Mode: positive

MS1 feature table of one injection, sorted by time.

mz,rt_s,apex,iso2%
255.010,89,3.8e3,-
247.167,89,2.7e3,-
273.955,90,5.8e3,-
146.975,90,4.2e3,-
230.886,90,2.9e3,-
156.965,90,2.6e3,-
145.005,91,2.4e3,-
189.006,91,2.4e3,-
187.062,91,4.7e3,-
302.074,91,4.4e3,-
274.085,91,3.9e3,-
317.052,91,3.8e3,-
302.928,91,3.7e3,-
192.937,91,3.6e3,-
256.954,91,3.5e3,-
361.867,91,2.8e3,-
218.974,92,8.0e3,-
307.905,92,5.2e3,-
216.086,92,3.7e3,-
176.988,92,2.8e3,-
291.927,92,2.2e3,-
144.999,92,2.2e3,-
126.991,92,6.0e3,-
219.153,92,2.4e3,-
137.970,92,4.9e3,-
261.898,93,3.5e3,-
271.916,93,3.3e3,-
278.027,93,2.2e3,-
238.068,93,2.2e3,-
356.054,93,2.4e3,-
278.024,93,2.0e3,-
223.063,93,2.0e3,-
220.166,93,5.1e3,-
215.924,93,2.0e3,-
325.916,94,3.0e3,-
230.886,95,2.6e3,-
238.071,95,2.2e3,-
241.979,95,5.7e3,-
145.005,95,2.1e3,-
219.896,95,2.3e3,-
